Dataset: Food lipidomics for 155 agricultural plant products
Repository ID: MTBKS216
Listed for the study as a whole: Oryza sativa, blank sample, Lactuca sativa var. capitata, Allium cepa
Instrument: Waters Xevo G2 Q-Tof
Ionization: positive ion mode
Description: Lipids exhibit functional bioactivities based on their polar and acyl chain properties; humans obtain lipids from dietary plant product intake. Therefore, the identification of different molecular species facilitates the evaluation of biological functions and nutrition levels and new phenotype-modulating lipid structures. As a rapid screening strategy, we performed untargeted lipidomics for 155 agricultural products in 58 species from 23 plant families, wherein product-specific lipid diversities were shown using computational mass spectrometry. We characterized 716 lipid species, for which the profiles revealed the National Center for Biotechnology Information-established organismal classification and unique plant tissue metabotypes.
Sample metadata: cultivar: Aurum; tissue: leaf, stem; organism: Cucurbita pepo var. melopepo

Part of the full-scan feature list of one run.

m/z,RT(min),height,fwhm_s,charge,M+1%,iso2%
778.552,8.88,4.9e2,7,-,-,-
698.676,8.88,4.6e2,4,-,-,-
634.663,8.88,4.5e2,5,-,-,-
423.399,8.90,1.6e3,11,-,-,-
904.828,8.90,9.6e2,7,-,-,-
839.779,8.90,6.3e2,7,-,-,-
695.460,8.90,3.3e2,12,-,-,-
170.127,8.91,1.2e3,7,-,-,-
756.563,8.91,5.5e2,8,-,-,-
838.769,8.91,5.3e2,15,-,-,-
783.500,8.92,5.3e2,8,1,59,-
873.572,8.92,4.2e2,20,-,-,-
944.843,8.92,4.2e2,4,-,-,-
203.177,8.92,3.0e2,6,-,-,-
1367.250,8.93,8.5e2,6,1,64,56
697.601,8.93,7.3e2,4,-,-,-
665.628,8.93,6.6e2,5,-,-,-
734.666,8.93,5.8e2,5,-,-,-
191.183,8.93,4.7e2,2,-,-,-
907.513,8.93,4.0e2,2,-,-,-
890.048,8.94,4.9e2,7,-,-,-
671.462,8.94,4.1e2,11,-,-,-
338.337,8.94,2.9e2,3,-,-,-
952.799,8.94,1.1e3,3,-,-,-
904.814,8.94,8.0e2,8,-,-,-
396.368,8.94,5.5e2,6,-,-,-
943.843,8.94,5.3e2,6,-,-,-
953.831,8.95,1.5e3,4,1,51,-
398.378,8.95,1.4e3,2,-,-,-
993.849,8.95,4.9e2,4,-,-,-
563.537,8.95,3.4e2,7,-,-,-
712.501,8.95,3.3e2,5,-,-,-
982.883,8.96,5.6e2,5,-,-,-
733.663,8.98,5.8e2,9,-,-,-
392.285,8.98,5.3e2,8,-,-,-
928.832,8.98,4.8e2,2,-,-,-
713.528,8.98,3.6e2,3,-,-,-
285.256,8.98,3.5e2,6,-,-,-
536.433,8.98,1.4e3,7,-,-,-
838.787,8.98,9.7e2,2,-,-,-
879.607,8.98,6.8e2,6,-,-,-
171.150,8.99,6.0e2,4,-,-,-
665.612,8.99,5.5e2,8,-,-,-
830.793,8.99,3.9e2,5,-,-,-
994.844,8.99,3.6e2,4,-,-,-
810.791,8.99,3.3e2,5,-,-,-
817.716,8.99,3.3e2,3,-,-,-
781.493,8.99,3.2e2,2,-,-,-
177.166,8.99,3.2e2,7,-,-,-
778.524,8.99,3.0e2,5,-,-,-
980.857,8.99,6.5e2,4,-,-,-
411.400,8.99,5.6e2,2,-,-,-
757.547,8.99,5.5e2,1,1,62,-
562.532,8.99,5.2e2,2,-,-,-
327.303,8.99,5.0e2,4,-,-,-
537.448,8.99,4.4e2,1,-,-,-
690.637,8.99,4.2e2,2,-,-,-
833.769,8.99,3.8e2,4,-,-,-
713.493,8.99,3.3e2,7,-,-,-
691.508,8.99,3.3e2,3,-,-,-
427.374,8.99,2.9e2,3,-,-,-
831.768,9.00,1.5e3,5,-,-,-
694.623,9.00,1.2e3,2,-,-,-
877.794,9.00,6.9e2,2,-,-,-
1019.896,9.00,5.2e2,4,-,-,-
879.591,9.00,4.8e2,1,1,88,-
424.411,9.00,3.7e2,2,-,-,-
339.302,9.00,2.9e2,4,-,-,-
842.772,9.00,6.1e2,3,-,-,-
712.479,9.00,4.3e2,3,-,-,-
338.343,9.00,3.6e2,2,-,-,-
285.252,9.00,3.6e2,7,-,-,-
747.682,9.00,3.2e2,3,-,-,-
796.705,9.00,3.1e2,3,-,-,-
689.487,9.01,5.6e2,4,-,-,-
636.640,9.01,3.6e2,2,-,-,-
167.038,9.01,3.4e2,2,-,-,-
843.791,9.01,3.1e2,3,-,-,-
832.777,9.01,1.3e3,5,-,-,-
710.480,9.01,9.8e2,2,-,-,-
279.159,9.01,4.8e2,7,-,-,-
873.578,9.01,4.4e2,3,-,-,-
981.908,9.01,4.0e2,3,-,-,-
281.245,9.01,3.1e2,2,-,-,-
358.363,9.02,1.2e3,2,-,-,-
871.562,9.02,1.1e3,5,-,-,-
795.701,9.02,1.0e3,2,-,-,-
864.801,9.02,7.1e2,6,-,-,-
893.535,9.02,6.7e2,4,-,-,-
637.665,9.02,5.3e2,3,-,-,-
167.033,9.02,4.3e2,7,-,-,-
833.791,9.02,3.5e2,3,-,-,-
907.497,9.02,3.4e2,2,-,-,-
358.369,9.02,1.2e3,5,-,-,-
396.378,9.02,5.1e2,3,-,-,-
865.821,9.02,4.2e2,3,-,-,-
1022.896,9.02,4.0e2,3,-,-,-
209.084,9.02,2.9e2,1,-,-,-
707.651,9.03,1.3e3,7,1,32,-
188.960,9.03,1.3e3,4,-,-,-
690.507,9.03,1.0e3,22,-,-,-
1032.820,9.03,7.2e2,3,1,93,-
427.391,9.03,4.3e2,1,-,-,-
129.108,9.03,4.0e2,2,-,-,-
780.549,9.03,3.6e2,4,-,-,-
575.499,9.03,2.8e2,2,-,-,-
149.024,9.03,8.0e2,15,-,-,-
928.846,9.03,6.0e2,2,-,-,-
636.673,9.03,5.0e2,4,-,-,-
994.898,9.03,4.9e2,5,-,-,-
995.880,9.03,4.0e2,3,-,-,-
690.629,9.03,3.7e2,3,-,-,-
865.779,9.03,3.2e2,4,-,-,-
1032.830,9.04,1.2e3,2,1,45,27
411.390,9.04,5.3e2,2,-,-,-
562.527,9.04,3.9e2,3,-,-,-
689.464,9.04,3.1e2,2,-,-,-
872.574,9.04,1.1e3,8,-,-,-
864.791,9.04,6.0e2,5,-,-,-
693.452,9.04,5.0e2,29,-,-,-
149.932,9.05,1.0e3,7,-,-,-
778.749,9.05,9.8e2,5,-,-,-
978.839,9.05,7.0e2,2,-,-,-
537.440,9.05,6.1e2,3,-,-,-
894.535,9.05,4.0e2,2,-,-,-
905.836,9.05,3.8e2,3,-,-,-
665.623,9.05,2.8e2,3,-,-,-
689.624,9.06,5.4e2,2,-,-,-
338.342,9.06,2.9e2,8,-,-,-
712.489,9.06,9.4e2,33,1,37,-
779.768,9.06,6.3e2,6,-,-,-
1023.848,9.06,3.5e2,3,-,-,-
190.953,9.07,8.5e2,6,-,-,-
893.549,9.07,6.9e2,10,-,-,-
751.541,9.07,4.9e2,2,-,-,-
714.673,9.07,4.5e2,4,-,-,-
693.440,9.07,4.4e2,6,-,-,-
714.519,9.07,4.3e2,10,-,-,-
757.553,9.07,4.2e2,5,-,-,-
1022.898,9.07,3.4e2,6,-,-,-
708.646,9.08,8.5e2,4,-,-,-
712.457,9.08,4.7e2,4,-,-,-
944.859,9.09,6.4e2,4,-,-,-
167.036,9.09,5.2e2,6,-,-,-
756.564,9.09,3.9e2,6,-,-,-
749.538,9.09,3.2e2,4,-,-,-
393.350,9.09,3.1e2,5,-,-,-
907.764,9.10,3.2e2,4,-,-,-
929.848,9.11,9.6e2,3,-,-,-
944.842,9.11,6.5e2,6,-,-,-
645.634,9.11,4.1e2,3,-,-,-
680.635,9.11,3.9e2,3,-,-,-
852.789,9.11,2.9e2,6,-,-,-
923.883,9.12,7.3e2,6,-,-,-
890.837,9.12,3.5e2,3,-,-,-
758.552,9.13,6.3e2,5,-,-,-
869.803,9.13,4.9e2,3,-,-,-
671.464,9.13,4.5e2,5,-,-,-
980.873,9.13,3.3e2,2,-,-,-
710.478,9.14,7.8e2,4,-,-,-
573.484,9.14,5.6e2,6,-,-,-
738.704,9.14,5.0e2,2,-,-,-
842.787,9.14,3.3e2,2,-,-,-
410.382,9.15,9.0e2,1,-,-,-
675.606,9.15,8.4e2,6,1,45,-
778.768,9.15,7.1e2,2,-,-,-
1029.002,9.15,5.3e2,2,-,-,-
930.830,9.15,4.2e2,9,-,-,-
391.278,9.15,1.6e3,6,-,-,-
170.129,9.15,1.1e3,25,-,-,-
978.899,9.15,6.2e2,3,-,-,-
870.803,9.15,5.7e2,3,-,-,-
931.820,9.15,5.6e2,4,-,-,-
689.502,9.15,5.3e2,3,-,-,-
536.437,9.16,1.5e3,18,-,-,-
395.366,9.16,1.0e3,4,1,34,-
690.518,9.16,9.4e2,1,-,-,-
573.473,9.16,6.7e2,2,-,-,-
979.887,9.16,4.7e2,4,-,-,-
139.127,9.16,3.0e2,4,-,-,-
778.524,9.16,5.8e2,6,-,-,-
998.780,9.16,3.4e2,6,-,-,-
671.473,9.16,3.3e2,4,-,-,-
1030.014,9.16,3.3e2,5,-,-,-
1049.873,9.16,2.9e2,3,-,-,-
848.743,9.17,1.3e3,6,1,64,-
693.638,9.17,1.1e3,5,-,-,-
922.877,9.17,8.1e2,5,-,-,-
711.480,9.17,3.6e2,7,-,-,-
781.536,9.17,2.9e2,4,-,-,-
740.716,9.17,5.0e2,2,-,-,-
694.463,9.17,4.7e2,2,-,-,-
998.812,9.17,4.4e2,3,-,-,-
856.811,9.17,3.4e2,2,-,-,-
855.800,9.17,2.9e2,5,-,-,-
830.780,9.18,7.9e2,6,-,-,-
537.452,9.18,5.1e2,4,-,-,-
171.151,9.18,4.0e2,7,-,-,-
1109.920,9.18,3.4e2,6,-,-,-
1081.728,9.18,3.2e2,2,-,-,-
199.169,9.19,3.5e2,4,-,-,-
852.799,9.20,1.4e3,6,-,-,-
167.032,9.20,4.1e2,2,-,-,-
279.153,9.20,3.5e2,5,-,-,-
1083.711,9.21,1.0e3,9,1,89,17
693.447,9.21,4.6e2,4,-,-,-
780.557,9.21,3.2e2,9,-,-,-
854.823,9.21,3.1e2,7,-,-,-
997.793,9.22,1.0e3,4,-,-,-
996.865,9.22,6.0e2,7,-,-,-
129.102,9.22,5.9e2,7,-,-,-
1007.873,9.22,5.2e2,6,-,-,-
1050.938,9.22,4.2e2,2,-,-,-
998.828,9.23,8.0e2,5,-,-,-
409.377,9.23,7.6e2,4,-,-,-
710.470,9.23,5.3e2,3,-,-,-
610.646,9.24,4.5e2,7,-,-,-
997.821,9.24,4.2e2,10,-,-,-
980.869,9.25,1.3e3,6,-,-,-
981.860,9.25,1.0e3,7,1,40,-
1081.709,9.25,9.7e2,9,-,-,-
956.823,9.25,6.2e2,5,-,-,-
829.718,9.26,1.1e3,7,-,-,-
1036.864,9.26,5.4e2,4,-,-,-
1082.739,9.26,4.2e2,6,-,-,-
405.349,9.28,1.3e3,5,-,-,-
955.870,9.28,7.7e2,4,-,-,-
1015.887,9.28,4.2e2,5,-,-,-
707.647,9.28,4.1e2,6,-,-,-
1051.986,9.30,7.5e2,8,-,-,-
712.496,9.30,6.9e2,6,-,-,-
879.830,9.30,5.0e2,7,-,-,-
708.644,9.30,4.9e2,5,-,-,-
778.537,9.30,4.2e2,10,-,-,-
593.623,9.30,4.2e2,6,-,-,-
1082.961,9.30,3.6e2,4,1,76,-
1125.003,9.30,3.5e2,6,-,-,-
392.282,9.30,3.0e2,11,-,-,-
661.594,9.31,7.9e2,7,1,35,-
423.401,9.31,7.0e2,6,-,-,-
662.583,9.31,4.2e2,7,-,-,-
537.437,9.31,3.9e2,4,-,-,-
784.546,9.31,3.5e2,6,-,-,-
691.506,9.33,3.3e2,9,-,-,-
397.383,9.33,1.5e3,4,1,35,-
677.622,9.33,1.2e3,4,-,-,-
712.484,9.33,1.1e3,9,-,-,-
872.577,9.33,9.2e2,11,-,-,-
756.548,9.33,8.8e2,6,-,-,-
573.486,9.33,5.6e2,7,-,-,-
636.667,9.33,4.9e2,5,1,50,-
671.465,9.33,4.5e2,7,-,-,-
758.554,9.33,4.1e2,5,-,-,-
916.820,9.33,3.5e2,5,-,-,-
118.089,9.33,3.2e2,8,-,-,-
779.532,9.33,3.0e2,2,-,-,-
833.783,9.33,2.9e2,2,-,-,-
728.689,9.34,8.2e2,2,-,-,-
975.872,9.34,5.9e2,9,-,-,-
907.521,9.34,3.0e2,8,-,-,-
410.383,9.35,8.7e2,1,-,-,-
729.687,9.35,6.3e2,2,-,-,-
758.574,9.35,4.4e2,6,-,-,-
820.759,9.35,4.3e2,2,-,-,-
778.549,9.35,4.2e2,2,-,-,-
906.817,9.35,3.4e2,6,-,-,-
714.498,9.35,7.0e2,5,-,-,-
711.481,9.35,3.9e2,6,-,-,-
167.035,9.35,3.9e2,9,-,-,-
338.347,9.35,3.4e2,4,-,-,-
545.504,9.35,1.3e3,4,1,41,-
1033.848,9.35,5.8e2,2,-,-,-
894.548,9.35,5.4e2,8,-,-,-
690.475,9.35,4.9e2,3,-,-,-
711.465,9.35,4.4e2,4,-,-,-
878.828,9.35,4.2e2,3,-,-,-
1011.927,9.35,3.6e2,2,-,-,-
973.905,9.36,1.3e3,2,-,-,-
829.682,9.36,8.4e2,1,-,-,-
682.647,9.36,5.7e2,3,-,-,-
712.479,9.36,8.1e2,1,-,-,-
396.378,9.36,3.2e2,2,-,-,-
149.025,9.37,9.6e2,12,-,-,-
860.802,9.37,2.9e2,3,1,43,-
188.960,9.37,8.4e2,2,-,-,-
820.775,9.37,4.7e2,2,-,-,-
392.286,9.37,4.1e2,2,-,-,-
752.736,9.37,3.6e2,2,-,-,-
690.503,9.38,8.7e2,11,-,-,-
668.630,9.38,4.8e2,3,-,-,-
878.794,9.38,4.7e2,2,-,-,-
714.491,9.38,4.5e2,1,-,-,-
778.524,9.38,4.0e2,2,-,-,-
729.710,9.38,3.9e2,3,-,-,-
752.765,9.38,3.1e2,5,-,-,-
397.386,9.38,9.1e2,3,-,-,-
893.531,9.38,7.0e2,5,-,-,-
872.544,9.38,6.5e2,2,-,-,-
830.705,9.38,6.0e2,2,-,-,-
830.740,9.38,5.5e2,3,-,-,-
888.784,9.38,5.3e2,1,-,-,-
207.162,9.38,3.4e2,5,-,-,-
715.508,9.38,3.3e2,2,-,-,-
369.350,9.38,3.2e2,1,-,-,-
990.933,9.39,6.2e2,2,-,-,-
695.457,9.39,6.1e2,2,-,-,-
844.796,9.39,4.1e2,3,-,-,-
410.388,9.39,1.3e3,5,-,-,-
545.513,9.39,1.2e3,5,-,-,-
1010.951,9.39,5.7e2,2,-,-,-
573.487,9.39,4.4e2,2,-,-,-
710.452,9.39,4.0e2,2,-,-,-
671.456,9.40,5.5e2,3,-,-,-
946.861,9.40,4.1e2,4,-,-,-
657.665,9.40,3.6e2,3,-,-,-
873.565,9.40,3.3e2,2,-,-,-
845.795,9.40,3.2e2,4,-,-,-
893.542,9.40,7.2e2,14,-,-,-
991.944,9.40,6.7e2,2,-,-,-
1009.906,9.40,4.9e2,2,-,-,-
411.381,9.40,3.4e2,3,-,-,-
871.812,9.40,3.2e2,2,-,-,-
747.680,9.40,2.9e2,2,-,-,-
536.436,9.41,1.4e3,7,-,-,-
689.494,9.41,6.8e2,2,-,-,-
930.859,9.41,3.0e2,3,-,-,-
395.366,9.41,1.2e3,6,1,28,-
735.716,9.41,4.3e2,2,-,-,-
1050.935,9.41,3.2e2,2,-,-,-
831.777,9.42,1.3e3,3,1,30,-
170.131,9.42,1.1e3,3,-,-,-
756.556,9.42,7.9e2,3,1,30,46
784.574,9.42,4.4e2,5,-,-,-
682.655,9.42,4.1e2,3,1,62,-
1333.247,9.42,3.8e2,3,-,-,-
907.515,9.42,3.5e2,4,3,122,-
118.087,9.42,3.4e2,5,-,-,-
767.656,9.42,2.8e2,2,-,-,-
674.676,9.42,8.4e2,1,-,-,-
1007.919,9.42,4.6e2,2,-,-,-
728.686,9.42,4.6e2,2,-,-,-
866.837,9.42,3.0e2,2,-,-,-
714.497,9.43,4.1e2,2,-,-,-
839.826,9.43,3.8e2,2,-,-,-
695.478,9.43,5.8e2,2,-,-,-
410.384,9.43,1.2e3,2,1,25,-
645.645,9.43,1.0e3,3,-,-,-
740.718,9.43,7.1e2,1,-,-,-
930.843,9.43,6.7e2,2,1,50,-
129.105,9.43,3.8e2,5,-,-,-
1006.861,9.43,3.8e2,2,-,-,-
906.849,9.44,3.4e2,2,-,-,-
391.280,9.44,1.4e3,2,-,-,-
573.487,9.44,8.5e2,1,-,-,-
994.834,9.44,7.9e2,2,-,-,-
167.034,9.44,7.9e2,1,-,-,-
645.657,9.44,6.4e2,3,-,-,-
1049.852,9.44,3.1e2,2,-,-,-
980.862,9.45,1.1e3,6,1,75,-
981.861,9.45,1.0e3,5,-,-,-
664.673,9.45,4.4e2,3,-,-,-
1022.874,9.45,3.3e2,3,-,-,-
674.670,9.45,2.9e2,2,-,-,-
741.714,9.45,4.9e2,2,-,-,-
338.341,9.45,4.6e2,1,-,-,-
369.344,9.45,3.6e2,2,-,-,-
838.832,9.45,3.2e2,3,-,-,-
111.093,9.45,3.2e2,6,-,-,-
188.959,9.46,1.1e3,8,-,-,-
689.487,9.46,7.1e2,8,-,-,-
838.802,9.46,4.3e2,2,1,43,-
673.469,9.46,4.2e2,3,-,-,-
866.817,9.46,4.1e2,2,-,-,-
711.488,9.46,4.0e2,1,-,-,-
992.792,9.46,2.9e2,3,-,-,-
171.145,9.46,2.8e2,3,-,-,-
690.509,9.46,7.8e2,2,-,-,-
894.528,9.46,5.8e2,3,-,-,-
931.836,9.46,5.2e2,3,-,-,-
1006.905,9.46,3.3e2,3,-,-,-
190.958,9.46,1.4e3,3,-,-,-
646.648,9.46,5.5e2,3,-,-,-
832.807,9.46,3.7e2,3,-,-,-
1050.860,9.46,3.3e2,1,-,-,-
671.464,9.47,4.6e2,4,-,-,-
1007.888,9.47,4.6e2,1,-,-,-
129.102,9.47,4.5e2,2,-,-,-
537.437,9.47,4.2e2,3,-,-,-
872.575,9.47,7.7e2,4,-,-,-
893.535,9.47,6.9e2,5,-,-,-
910.830,9.48,1.6e3,4,1,22,-
710.479,9.48,7.4e2,3,-,-,-
279.162,9.48,5.0e2,4,-,-,-
950.855,9.49,7.4e2,5,-,-,-
1077.895,9.49,6.4e2,2,-,-,-
712.502,9.49,5.9e2,4,-,-,-
338.343,9.49,4.5e2,2,-,-,-
857.755,9.49,4.4e2,1,-,-,-
279.158,9.49,2.9e2,3,-,-,-
147.932,9.49,1.4e3,13,-,-,-
